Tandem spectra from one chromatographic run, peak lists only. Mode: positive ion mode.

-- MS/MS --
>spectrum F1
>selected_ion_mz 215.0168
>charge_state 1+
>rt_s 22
     peak_mz    abundance
=========================
     56.9653           28
     80.9480           34
     84.9598           83
    100.9912           31
    119.0019           16
    146.9969           27
    165.0073           69
    174.9918           90
    183.0182           30
    193.0027          100
    193.0389           18
    203.0108           51
    212.0159           41
    215.0166           48

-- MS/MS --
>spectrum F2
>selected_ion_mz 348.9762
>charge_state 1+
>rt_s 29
     peak_mz    abundance
=========================
    200.9390           48
    218.9490           83
    225.0547           47
    239.9945           24
    242.9488           33
    243.0653           46
    246.9440           26
    258.9438           64
    260.9595           35
    269.0449           26
    276.9542           34
    287.0552           69
    305.0658           27
    331.0450          100

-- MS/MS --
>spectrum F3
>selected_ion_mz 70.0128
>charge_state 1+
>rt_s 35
     peak_mz    abundance
=========================
     53.0027           22
     56.9653          100
     58.9983            5
     59.5216           12
     67.5102           15

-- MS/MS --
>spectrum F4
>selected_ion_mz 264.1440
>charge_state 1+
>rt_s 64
     peak_mz    abundance
=========================
     84.9598            7
     98.9754           45
    116.9862           26
    122.0716          100
    127.0730           14
    134.9974            6
    135.0033           29
    139.0733           16
    144.0481           29
    144.9810           42
    158.9965           47
    162.9913           35
    177.0076           40
    205.0025           19

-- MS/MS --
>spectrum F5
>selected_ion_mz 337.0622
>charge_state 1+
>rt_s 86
     peak_mz    abundance
=========================
     54.9129            5
     80.9479            9
    108.8858            7
    132.0034            9
    138.0532           11
    156.1236            7
    175.0454            7
    183.0033            7
    196.8200            7
    204.0246           34
    234.8747            8
    272.0509            7
    279.0569           10
    337.0620          100

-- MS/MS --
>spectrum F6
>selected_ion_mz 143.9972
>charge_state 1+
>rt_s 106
     peak_mz    abundance
=========================
     56.9653            7
     70.0129            8
     79.0181           47
     81.0144            4
     84.9598          100
     85.0649            4
     88.0232           31
     90.0197            3
     98.0602            2
     99.0442            4
    102.9704           22
    120.0238            2
    120.9811            9
    122.0195           10

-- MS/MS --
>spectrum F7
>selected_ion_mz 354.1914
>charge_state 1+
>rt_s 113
     peak_mz    abundance
=========================
     80.9480            8
     90.9766            5
    113.0214            5
    132.9875           10
    134.9985            5
    145.1225            4
    145.1482            5
    190.1231           77
    191.1266           17
    236.0785            4
    244.0790            5
    256.9311            5
    338.3763            4
    354.1912          100

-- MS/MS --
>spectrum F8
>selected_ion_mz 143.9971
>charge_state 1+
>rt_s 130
     peak_mz    abundance
=========================
     56.9653           13
     70.0129           15
     71.0494            2
     79.0181          100
     81.0145            7
     84.9598           84
     88.0232           59
     90.0196            4
     97.0286            2
     98.0602            2
     99.0442            4
    102.9704           17
    120.9811            8
    122.0195            9

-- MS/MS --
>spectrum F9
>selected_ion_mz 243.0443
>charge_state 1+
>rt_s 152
     peak_mz    abundance
=========================
     56.9653            6
    109.0651            2
    113.0599            3
    121.1017            2
    179.0021           15
    197.0129          100
    198.0162            8
    203.0535            6
    215.0230           29
    220.0283            6

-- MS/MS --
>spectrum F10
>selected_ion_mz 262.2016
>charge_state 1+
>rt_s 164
     peak_mz    abundance
=========================
     90.9767          100
    116.0532            7
    119.0564            7
    122.0274            7
    155.0297            7
    155.0708            8
    202.0216            7
    209.1179            9

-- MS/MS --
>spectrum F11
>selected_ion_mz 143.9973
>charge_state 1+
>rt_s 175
     peak_mz    abundance
=========================
     56.9653           13
     70.0130           14
     79.0181          100
     81.0145            8
     84.9599           65
     85.0399            3
     88.0233           60
     90.0197            6
     97.0286            3
     98.0602            3
     99.0443            5
    102.9705           15
    120.9812            6
    122.0197           10

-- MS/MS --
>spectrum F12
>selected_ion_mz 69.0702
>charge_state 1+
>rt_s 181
     peak_mz    abundance
=========================
     53.0028          100
     69.0702           31

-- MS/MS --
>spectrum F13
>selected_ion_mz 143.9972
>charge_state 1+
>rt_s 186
     peak_mz    abundance
=========================
     56.9653           15
     70.0129           15
     79.0181          100
     81.0145            8
     84.9598           60
     88.0232           66
     90.0197            6
     97.0286            4
     98.0601            4
     99.0441            4
    100.1121            3
    102.9704           13
    120.9811            6
    122.0195            8

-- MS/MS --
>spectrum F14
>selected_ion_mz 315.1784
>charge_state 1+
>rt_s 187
     peak_mz    abundance
=========================
     69.0339            4
     80.9480            3
     81.0701            6
     83.0495            2
     84.0807            2
     85.0648            2
     88.0759            3
    111.0444            2
    129.0547            2
    133.1024            2
    179.0342            3
    250.9011            2
    315.1782          100

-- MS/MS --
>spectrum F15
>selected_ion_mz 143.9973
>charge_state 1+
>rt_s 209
     peak_mz    abundance
=========================
     56.9653           12
     70.0129           14
     79.0181          100
     81.0145            6
     84.9599           41
     88.0233           61
     90.0197            6
     97.0286            4
     98.0602            3
     99.0442            3
    100.1123            3
    102.9704            9
    120.9811            4
    122.0196            6

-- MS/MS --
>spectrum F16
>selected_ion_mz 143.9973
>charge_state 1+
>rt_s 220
     peak_mz    abundance
=========================
     56.9653           14
     70.0129           15
     79.0181          100
     81.0145            8
     84.9599           26
     88.0233           65
     90.0197            6
     97.0286            3
     98.0602            4
     98.0966            4
     99.0442            4
    100.1122            3
    102.9704            6
    122.0196            5

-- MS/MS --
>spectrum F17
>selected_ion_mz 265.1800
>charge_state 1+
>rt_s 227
     peak_mz    abundance
=========================
     52.9506            4
     55.9383            4
     59.0496            4
     60.8922            4
     85.0758            5
    119.0858            5
    122.0717            6
    123.0806            5
    135.0032            8
    185.1337            5
    200.1103            5
    211.2437            5
    257.8564            5
    265.1777          100

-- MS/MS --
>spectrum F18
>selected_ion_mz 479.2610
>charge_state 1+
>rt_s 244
     peak_mz    abundance
=========================
     58.9762            3
     60.0537            3
     67.1009            3
     97.1235            3
    102.0231            3
    124.0988            3
    126.9368            3
    160.0166            3
    168.0845            3
    201.0506            4
    227.0085            3
    316.2641           19
    361.2977            4
    479.2617          100

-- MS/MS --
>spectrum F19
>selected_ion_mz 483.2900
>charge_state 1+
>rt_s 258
     peak_mz    abundance
=========================
     60.9186            4
    101.0599          100
    166.8018            5
    174.0600            5
    188.7724            5
    192.1717            4
    195.1388            4
    216.9948            5
    230.9518            5
    243.1411            4
    342.1495            6
    479.6913            5
    483.2927           92

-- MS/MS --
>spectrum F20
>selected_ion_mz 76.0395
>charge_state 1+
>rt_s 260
     peak_mz    abundance
=========================
     58.0292           32
     58.0656           11
     76.0395          100

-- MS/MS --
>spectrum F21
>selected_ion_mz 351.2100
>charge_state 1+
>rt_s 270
     peak_mz    abundance
=========================
     80.9480           13
     90.9767           19
    125.0213           11
    151.0395           10
    178.0502           11
    179.0342           40
    182.0449           11
    221.1149            9
    236.2372           10
    263.1621           90
    264.1652           19
    316.1031           25
    333.2037            9
    351.2145          100

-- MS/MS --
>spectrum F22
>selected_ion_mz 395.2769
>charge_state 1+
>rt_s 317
     peak_mz    abundance
=========================
    119.0858            2
    395.2771          100

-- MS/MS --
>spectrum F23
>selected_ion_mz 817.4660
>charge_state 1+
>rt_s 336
     peak_mz    abundance
=========================
     60.0812            2
     86.0966           10
    125.0003            4
    184.0739          100
    185.0773           10
    325.2165           34
    326.2198            7
    407.2193            3

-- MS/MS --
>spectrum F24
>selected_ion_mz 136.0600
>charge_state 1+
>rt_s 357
     peak_mz    abundance
=========================
     50.0420            2
     71.9943            2
     95.0605            3
    136.0624          100

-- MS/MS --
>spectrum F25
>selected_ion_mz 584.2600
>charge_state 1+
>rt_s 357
     peak_mz    abundance
=========================
    211.0871            2
    227.1181            5
    269.1048            2
    271.1078            3
    271.1443            4
    286.1314           20
    287.1350            3
    297.1237            2
    298.1278            2
    299.1393          100
    300.1428           12
    584.2620            2

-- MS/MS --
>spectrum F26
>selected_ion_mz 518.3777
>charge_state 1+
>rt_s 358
     peak_mz    abundance
=========================
     57.0704           11
     95.0856            3
    249.0677           12
    305.1302           31
    306.1330            6
    361.1932          100
    362.1968           21
    375.1719            7
    417.2557           45
    418.2591           14
    431.2334            4
    473.3181           31
    474.3209           12

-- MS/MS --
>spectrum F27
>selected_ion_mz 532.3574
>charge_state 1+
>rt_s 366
     peak_mz    abundance
=========================
     57.0704           27
     69.0703            4
     99.0442            4
    263.0470           20
    319.1091           37
    375.1724          100
    375.2084            6
    376.1765           25
    399.9427            4
    431.2350           65
    432.2383           22
    487.2986           39
    488.3017           13
    532.3572           18

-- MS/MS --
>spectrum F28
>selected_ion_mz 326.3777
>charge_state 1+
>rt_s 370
     peak_mz    abundance
=========================
     57.0704            5
     70.9991            3
     71.0858            3
     74.0604            3
     81.0701            3
     89.0600            3
     91.9118            6
     95.0616            3
    186.2224            5
    256.7853            4
    256.9996            3
    261.8960            5
    286.3107            4
    326.3784          100

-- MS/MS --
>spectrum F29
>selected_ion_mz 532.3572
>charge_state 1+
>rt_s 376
     peak_mz    abundance
=========================
     57.0704           19
    114.9908            3
    263.0466           23
    319.1098           40
    320.1136            4
    351.0514            3
    375.1724          100
    376.1759           24
    397.4634            3
    431.2345           31
    432.2374            5
    487.2971           30
    488.2990            5
    529.3293            4

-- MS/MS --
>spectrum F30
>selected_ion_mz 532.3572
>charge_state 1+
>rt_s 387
     peak_mz    abundance
=========================
     57.0704           35
    263.0467           30
    270.7737            3
    319.1094           49
    320.1130            6
    375.1726          100
    376.1772           21
    410.4583            4
    431.2346           45
    432.2398           14
    475.0844            3
    487.2961           23
    516.8627            3
    532.3578           16

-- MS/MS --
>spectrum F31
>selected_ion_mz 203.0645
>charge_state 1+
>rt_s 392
     peak_mz    abundance
=========================
     61.0441            3
     70.0350            3
    100.1372            3
    121.0762            3
    126.0555            4
    128.8918            3
    138.0557            4
    144.0661            4
    161.0821            4
    162.1026            3
    203.0646          100

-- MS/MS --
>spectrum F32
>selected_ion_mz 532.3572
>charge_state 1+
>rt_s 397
     peak_mz    abundance
=========================
     57.0704           22
     94.9753            3
    105.0007            6
    110.1438            4
    263.0465           30
    276.8418            3
    319.1095           39
    320.1133            5
    375.1724          100
    376.1755           23
    431.2355           42
    432.2377            8
    487.2985           28
    532.3576           18

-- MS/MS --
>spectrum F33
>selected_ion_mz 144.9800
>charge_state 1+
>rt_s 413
     peak_mz    abundance
=========================
     59.0609            4
     62.9295           14
     85.0398            7
     86.0602            3
    100.1122            3
    103.9557           13
    121.9665          100
    122.9696            2
    123.9648            4
    144.9826            9

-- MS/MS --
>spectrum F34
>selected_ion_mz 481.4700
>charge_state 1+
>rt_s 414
     peak_mz    abundance
=========================
     91.9131            3
    198.1859            9
    225.2326           31
    226.2167          100
    227.2202           18
    243.2431           27
    244.2467            2
    254.2481            4
    281.2955           24
    282.2794           83
    283.2828           20
    299.3064           13
    310.3109            4
    481.4742            7

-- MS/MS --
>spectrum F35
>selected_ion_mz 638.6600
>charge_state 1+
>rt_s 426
     peak_mz    abundance
=========================
     74.0967            2
    101.0710            7
    309.3267           36
    310.3109          100
    311.3139           21
    327.3368           23
    328.3401            6
    593.5977            7
    594.6022            5

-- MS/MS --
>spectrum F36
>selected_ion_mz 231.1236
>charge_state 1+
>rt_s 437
     peak_mz    abundance
=========================
    148.9937          100
    149.0712            3
    149.0822            4
    149.1077            3
    173.0828            2
    189.1142            6
    190.0982           13
    190.1093            7
    190.1347            2
    190.9709            3
    191.1294            3
    231.1241           35

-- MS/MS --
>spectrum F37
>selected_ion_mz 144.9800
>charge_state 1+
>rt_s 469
     peak_mz    abundance
=========================
     62.9295           17
    103.9557           13
    118.9677            3
    121.9665          100
    122.9699            2
    123.9648            4
    144.9825            7

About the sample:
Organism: Mus musculus
Mass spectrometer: Q Exactive
Material: blood plasma
Time: 10 weeks
Dataset: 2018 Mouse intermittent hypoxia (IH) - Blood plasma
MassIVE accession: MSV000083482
